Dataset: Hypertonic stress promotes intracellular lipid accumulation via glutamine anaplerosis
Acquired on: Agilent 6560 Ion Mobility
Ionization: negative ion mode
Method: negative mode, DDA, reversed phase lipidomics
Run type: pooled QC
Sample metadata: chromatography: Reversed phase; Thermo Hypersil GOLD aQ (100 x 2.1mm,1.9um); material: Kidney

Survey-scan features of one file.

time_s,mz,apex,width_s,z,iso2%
1095,353.004,4.0e3,10,-,-
1095,533.019,3.8e3,5,-,-
1095,443.014,3.8e3,21,-,-
1095,741.036,3.6e3,5,-,-
1096,280.995,4.3e3,12,-,-
1096,511.025,4.1e3,44,-,-
1096,833.050,4.1e3,220,-,-
1096,667.036,4.1e3,102,-,-
1096,759.042,3.9e3,84,-,-
1096,859.056,3.7e3,19,-,-
1096,789.039,3.7e3,12,-,-
1096,593.035,3.6e3,5,-,-
1096,767.049,3.6e3,11,-,-
1096,467.023,3.5e3,6,-,-
1096,839.054,4.1e3,35,-,-
1096,242.988,3.9e3,30,-,-
1096,809.047,3.9e3,14,-,-
1096,413.017,3.8e3,4,-,-
1096,519.018,3.7e3,7,-,-
1096,947.060,3.5e3,85,-,-
1097,381.002,5.0e3,18,-,-
1097,577.025,4.9e3,6,-,-
1097,373.007,4.5e3,5,-,-
1097,587.027,4.3e3,18,-,-
1097,495.019,4.1e3,16,-,-
1097,527.023,3.8e3,23,-,-
1097,1294.916,3.8e3,89,-,-
1097,869.054,3.7e3,106,-,-
1097,585.027,3.6e3,41,-,-
1097,503.020,3.6e3,30,-,-
1097,379.005,3.6e3,12,-,-
1098,393.008,4.2e3,11,-,-
1098,689.039,4.1e3,63,-,-
1098,727.036,3.7e3,65,-,-
1098,349.006,3.7e3,23,-,-
1098,395.008,3.6e3,13,-,-
1098,301.003,3.5e3,10,-,-
1098,583.028,4.2e3,44,-,-
1098,737.040,4.1e3,30,-,-
1098,775.045,3.9e3,70,-,-
1098,417.018,3.7e3,7,-,-
1098,715.041,3.7e3,19,-,-
1098,419.016,3.7e3,21,-,-
1099,247.000,4.3e3,76,-,-
1099,783.047,4.1e3,65,-,-
1099,549.022,4.1e3,24,-,-
1099,717.041,4.1e3,98,-,-
1099,761.045,4.1e3,282,-,-
1099,705.040,4.0e3,38,-,-
1099,735.041,4.0e3,40,-,-
1099,473.015,3.9e3,21,-,-
1099,609.036,3.9e3,7,-,-
1099,829.052,3.8e3,83,-,-
1099,683.042,3.7e3,11,-,-
1099,555.024,3.5e3,19,-,-
1100,455.016,4.8e3,10,-,-
1100,413.011,4.6e3,5,-,-
1100,381.009,4.5e3,10,-,-
1100,325.184,4.4e3,7,-,-
1100,581.023,4.4e3,20,-,-
1100,523.020,4.3e3,22,-,-
1100,453.014,4.2e3,70,-,-
1100,229.144,3.9e3,45,-,-
1100,853.053,3.8e3,54,-,-
1100,417.012,4.8e3,43,-,-
1100,393.004,4.7e3,6,-,-
1100,1044.934,4.6e3,161,-,-
1100,276.993,4.3e3,19,-,-
1100,627.031,4.0e3,25,-,-
1100,657.038,3.9e3,60,-,-
1100,887.055,3.9e3,133,-,-
1100,471.015,3.8e3,38,-,-
1100,913.060,3.8e3,34,-,-
1100,447.023,3.7e3,4,-,-
1100,493.025,3.6e3,6,-,-
1101,445.012,4.6e3,39,-,-
1101,557.027,4.1e3,121,-,-
1101,647.035,4.0e3,53,-,-
1101,777.044,4.0e3,46,-,-
1101,631.032,3.9e3,29,-,-
1101,511.017,3.8e3,6,-,-
1101,377.007,3.8e3,7,-,-
1102,431.010,4.6e3,31,-,-
1102,595.024,4.5e3,7,-,-
1102,433.010,4.2e3,14,-,-
1102,711.040,4.0e3,60,-,-
1102,617.030,3.8e3,50,-,-
1103,825.048,4.7e3,34,-,-
1103,291.006,4.6e3,51,-,-
1103,269.000,4.5e3,4,-,-
1103,325.185,4.5e3,78,-,-
1103,575.030,4.1e3,22,-,-
1103,607.031,4.1e3,33,-,-
1103,577.027,4.1e3,33,-,-
1103,567.024,4.0e3,32,-,-
1103,1144.927,3.8e3,275,-,-
1103,425.012,3.7e3,50,-,-
1103,353.010,3.6e3,31,-,-
1103,1375.962,6.7e3,28,-,-
1103,513.022,4.5e3,108,-,-
1103,481.015,4.5e3,34,-,-
1103,266.988,4.3e3,5,-,-
1103,451.012,4.3e3,6,-,-
1103,311.169,3.5e3,36,-,-
1104,725.038,4.7e3,34,-,-
1104,461.020,4.4e3,64,-,-
1104,493.016,3.9e3,12,-,-
1104,753.045,3.9e3,153,-,-
1104,489.016,3.7e3,5,-,-
1104,627.036,3.7e3,10,-,-
1104,659.037,4.1e3,17,-,-
1104,747.041,4.0e3,17,-,-
1104,819.052,3.8e3,23,-,-
1104,435.014,3.7e3,13,-,-
1105,455.014,4.9e3,12,-,-
1105,537.023,4.3e3,48,-,-
1105,681.031,4.2e3,10,-,-
1105,615.036,4.1e3,5,-,-
1105,755.045,4.0e3,103,-,-
1105,361.008,4.0e3,91,-,-
1105,459.014,3.9e3,10,-,-
1105,989.063,3.5e3,86,-,-
1106,1376.967,5.5e3,26,-,-
1106,379.004,4.2e3,3,-,-
1106,553.028,4.1e3,26,-,-
1106,447.017,4.1e3,38,-,-
1106,721.040,4.0e3,10,-,-
1106,507.023,3.8e3,81,-,-
1106,287.000,3.8e3,15,-,-
1106,773.047,3.8e3,36,-,-
1106,671.038,3.8e3,29,-,-
1106,649.028,3.7e3,14,-,-
1106,641.033,3.7e3,71,-,-
1106,967.062,3.6e3,77,-,-
1106,677.036,4.8e3,110,-,-
1106,665.035,4.3e3,56,-,-
1106,751.042,4.2e3,52,-,-
1106,515.018,4.2e3,27,-,-
1106,817.052,3.9e3,34,-,-
1106,299.001,3.8e3,13,-,-
1106,276.995,3.8e3,6,-,-
1106,1244.920,3.6e3,170,-,-
1106,284.999,3.6e3,25,-,-
1106,749.046,3.5e3,36,-,-
1106,483.023,3.5e3,9,-,-
1107,569.026,4.3e3,46,-,-
1107,707.039,4.0e3,130,-,-
1107,383.010,4.0e3,6,-,-
1107,729.040,3.9e3,28,-,-
1107,449.017,3.8e3,37,-,-
1107,581.029,3.7e3,9,-,-
1107,621.026,3.6e3,8,-,-
1108,579.028,4.5e3,85,-,-
1108,757.045,4.3e3,62,-,-
1108,521.023,4.0e3,29,-,-
1108,713.029,3.9e3,16,-,-
1108,687.037,3.8e3,30,-,-
1109,369.006,4.3e3,23,-,-
1109,399.013,4.1e3,19,-,-
1109,635.034,3.6e3,58,-,-
1109,411.008,3.6e3,9,-,-
1109,497.020,5.0e3,27,-,-
1109,303.002,4.7e3,4,-,-
1109,673.037,4.1e3,119,-,-
1109,809.047,3.6e3,148,-,-
1110,515.025,5.0e3,11,-,-
1110,437.017,4.9e3,73,-,-
1110,336.998,4.8e3,17,-,-
1110,421.013,4.4e3,71,-,-
1110,505.014,4.3e3,6,-,-
1110,739.052,4.2e3,6,-,-
1110,389.009,4.1e3,18,-,-
1110,304.997,4.1e3,17,-,-
1110,601.029,4.0e3,11,-,-
1110,441.009,3.9e3,28,-,-
1110,687.044,3.7e3,6,-,-
1110,343.003,3.5e3,13,-,-
1110,273.008,3.5e3,16,-,-
1111,415.015,4.6e3,73,-,-
1111,533.021,4.2e3,10,-,-
1111,763.044,3.9e3,53,-,-
1111,781.045,3.8e3,30,-,-
1111,395.006,3.8e3,11,-,-
1111,375.007,3.6e3,5,-,-
1111,595.025,3.5e3,12,-,-
1112,385.011,4.5e3,41,-,-
1112,597.024,4.2e3,5,-,-
1112,413.010,4.0e3,11,-,-
1112,323.006,3.8e3,9,-,-
1112,561.020,3.6e3,8,-,-
1112,795.047,3.5e3,56,-,-
1113,1442.012,5.0e3,26,1,50
1113,331.001,4.7e3,43,-,-
1113,381.003,4.2e3,6,-,-
1113,333.008,4.1e3,44,-,-
1113,559.032,4.0e3,6,-,-
1113,377.011,3.6e3,13,-,-
1113,841.053,3.5e3,12,-,-
1113,463.017,5.0e3,95,-,-
1113,645.029,4.5e3,68,-,-
1113,241.009,4.4e3,51,-,-
1113,663.035,4.1e3,77,-,-
1113,603.032,3.8e3,85,-,-
1114,351.010,4.4e3,6,-,-
1114,335.007,4.0e3,11,-,-
1114,827.050,3.7e3,48,-,-
1114,743.044,3.6e3,23,-,-
1114,353.006,3.6e3,15,-,-
1115,355.013,5.3e3,31,-,-
1115,597.030,4.6e3,34,-,-
1115,543.027,4.3e3,38,-,-
1115,477.019,4.0e3,78,-,-
1115,264.991,4.0e3,54,-,-
1115,661.039,3.7e3,26,-,-
1115,439.012,3.7e3,9,-,-
1115,935.057,3.6e3,83,-,-
1116,547.023,4.9e3,70,-,-
1116,226.996,4.8e3,81,-,-
1116,619.031,4.6e3,82,-,-
1116,357.003,4.6e3,55,-,-
1116,629.023,4.5e3,7,-,-
1116,371.009,4.3e3,35,-,-
1116,637.034,4.1e3,105,-,-
1116,615.034,3.9e3,5,-,-
1116,585.027,3.7e3,24,-,-
1116,325.003,4.1e3,25,-,-
1116,407.012,3.9e3,32,-,-
1116,625.035,3.8e3,22,-,-
1116,349.009,3.8e3,9,-,-
1116,329.003,3.7e3,56,-,-
1116,911.052,3.6e3,33,-,-
1116,162.982,3.5e3,24,-,-
1117,474.285,4.6e3,75,-,-
1117,427.016,4.3e3,33,-,-
1117,298.999,4.1e3,6,-,-
1117,212.998,3.6e3,16,-,-
1118,531.021,5.0e3,51,-,-
1118,254.987,4.4e3,10,-,-
1118,473.017,4.2e3,24,-,-
1118,613.029,3.9e3,23,-,-
1118,729.040,3.8e3,48,-,-
1118,667.039,3.8e3,57,-,-
1118,727.040,3.8e3,20,-,-
1118,445.017,3.6e3,18,-,-
1119,286.995,4.6e3,7,-,-
1119,693.038,4.5e3,43,-,-
1119,515.016,4.3e3,7,-,-
1119,793.046,4.3e3,80,-,-
1119,244.985,4.1e3,23,-,-
1119,429.016,3.7e3,30,-,-
1119,713.044,3.6e3,12,-,-
1119,537.016,4.7e3,8,-,-
1119,269.001,4.7e3,21,-,-
1119,451.017,4.3e3,14,-,-
1119,379.009,4.0e3,17,-,-
1119,419.015,4.0e3,14,-,-
1119,230.988,3.6e3,22,-,-
1119,609.036,3.6e3,7,-,-
1119,296.999,3.6e3,19,-,-
1119,799.050,3.6e3,81,-,-
1119,1415.995,3.6e3,18,1,-
1120,655.035,3.9e3,19,-,-
1120,375.006,3.7e3,12,-,-
1120,929.059,3.6e3,60,-,-
1120,180.990,3.5e3,26,-,-
1121,363.007,4.8e3,14,-,-
1121,659.035,4.7e3,110,-,-
1121,495.019,4.7e3,40,-,-
1121,355.009,4.5e3,17,-,-
1121,475.018,4.0e3,12,-,-
1121,539.025,3.9e3,29,-,-
1121,811.047,3.9e3,43,-,-
1121,557.028,3.7e3,6,-,-
1121,321.005,3.7e3,22,-,-
1121,871.055,3.7e3,115,-,-
1121,367.011,3.6e3,48,-,-
1121,519.024,4.8e3,101,-,-
1121,383.011,4.7e3,49,-,-
1121,273.014,4.3e3,25,-,-
1121,481.020,4.2e3,13,-,-
1121,599.027,4.1e3,38,-,-
1121,653.037,3.9e3,23,-,-
1122,242.991,4.4e3,13,-,-
1122,287.001,4.2e3,6,-,-
1122,537.022,4.1e3,27,-,-
1122,435.011,4.1e3,10,-,-
1122,883.054,3.8e3,270,-,-
1122,621.027,3.8e3,16,-,-
1122,615.033,3.5e3,27,-,-
1123,283.004,4.3e3,28,-,-
1123,737.044,3.9e3,43,-,-
1123,767.046,3.9e3,54,-,-
1123,337.008,3.9e3,10,-,-
1123,661.031,3.8e3,13,-,-
1123,625.035,3.7e3,26,-,-
1123,902.721,3.7e3,38,-,-
1123,397.016,3.6e3,23,-,-
1124,483.012,4.5e3,14,-,-
1124,457.016,4.3e3,45,-,-
1124,563.026,4.0e3,37,-,-
1125,561.027,4.2e3,15,-,-
1125,739.043,3.8e3,47,-,-
1125,274.996,4.7e3,45,-,-
1125,627.031,4.5e3,66,-,-
1125,545.022,4.2e3,67,-,-
1125,567.023,4.2e3,20,-,-
1125,709.038,4.1e3,38,-,-
1125,669.036,4.0e3,80,-,-
1125,581.023,3.8e3,30,-,-
1125,523.028,3.7e3,12,-,-
1126,445.012,4.5e3,7,-,-
1126,509.021,4.2e3,30,-,-
1126,393.011,4.0e3,23,-,-
1127,469.020,4.6e3,85,-,-
1127,413.013,4.1e3,26,-,-
1127,471.014,4.0e3,20,-,-
1127,611.034,3.9e3,8,-,-
1127,679.038,3.8e3,56,-,-
1127,757.042,3.8e3,14,-,-
1127,645.031,3.7e3,55,-,-
1127,617.026,3.6e3,15,-,-
1127,841.050,3.5e3,89,-,-
1127,443.010,3.5e3,4,-,-
1128,307.002,5.2e3,53,-,-
1128,515.024,4.4e3,8,-,-
1128,675.037,4.2e3,46,-,-
1128,605.029,4.1e3,40,-,-
1128,347.008,3.5e3,21,-,-
1128,643.038,3.9e3,15,-,-
1128,745.041,3.8e3,58,-,-
1128,525.024,3.8e3,23,-,-
1129,313.004,4.2e3,12,-,-
1129,587.026,4.1e3,29,-,-
1129,431.013,3.9e3,27,-,-
1129,497.026,3.9e3,8,-,-
1129,485.017,3.9e3,59,-,-
1129,155.071,3.6e3,38,-,-
1129,557.026,3.6e3,23,-,-
1130,423.010,4.8e3,32,-,-
1130,763.044,3.8e3,50,-,-
1130,579.033,3.7e3,6,-,-
1130,701.039,3.6e3,23,-,-
1130,827.045,3.6e3,15,-,-
1130,613.031,3.5e3,18,-,-
1131,837.052,4.5e3,75,-,-
1131,475.023,3.5e3,7,-,-
1131,971.061,3.5e3,104,-,-
1132,749.042,3.7e3,29,-,-
1132,441.012,3.7e3,24,-,-
1132,611.031,4.4e3,7,-,-
1132,725.042,3.8e3,29,-,-
1132,631.025,3.6e3,4,-,-
1133,497.022,4.2e3,17,-,-
1133,325.001,4.0e3,21,-,-
1133,489.018,3.9e3,77,-,-
1133,607.034,3.9e3,37,-,-
1134,313.008,4.4e3,10,-,-
1134,481.015,4.2e3,28,-,-
1134,305.002,4.1e3,19,-,-
1134,741.043,4.1e3,58,-,-
1134,419.015,4.1e3,15,-,-
1134,257.003,4.0e3,24,-,-
1134,513.027,3.9e3,7,-,-
1134,483.022,3.8e3,16,-,-
1134,339.008,5.2e3,52,-,-
1134,541.027,4.4e3,125,-,-
1134,501.023,4.1e3,52,-,-
1134,375.006,3.7e3,9,-,-
1135,371.011,5.1e3,27,-,-
1135,505.019,4.8e3,74,-,-
1135,345.007,4.3e3,60,-,-
1135,853.052,4.2e3,150,-,-
1135,515.015,3.9e3,8,-,-
1135,797.052,3.7e3,18,-,-
1136,457.010,4.1e3,3,-,-
1136,585.029,3.5e3,14,-,-
1137,1432.017,8.0e3,28,-,-
1137,357.005,4.8e3,28,-,-
1137,276.997,4.0e3,29,-,-
1137,297.003,3.6e3,11,-,-
1137,269.002,6.2e3,17,-,-
1137,433.014,5.2e3,69,-,-
1137,465.017,4.9e3,69,-,-
1137,317.005,4.6e3,17,-,-
1137,289.007,4.6e3,67,-,-
1137,367.006,4.5e3,8,-,-
1137,591.029,4.3e3,56,-,-
1137,411.009,4.2e3,6,-,-
1137,569.027,4.1e3,58,-,-
1137,563.022,4.0e3,5,-,-
1137,515.027,3.9e3,12,-,-
1137,653.032,3.9e3,17,-,-
1137,791.049,3.8e3,30,-,-
1137,785.048,3.6e3,40,-,-
1137,439.008,3.6e3,5,-,-
1138,547.023,4.5e3,30,-,-
1138,337.006,4.2e3,6,-,-
1138,681.034,4.1e3,42,-,-
1138,621.037,3.8e3,17,-,-
1138,719.042,3.8e3,88,-,-
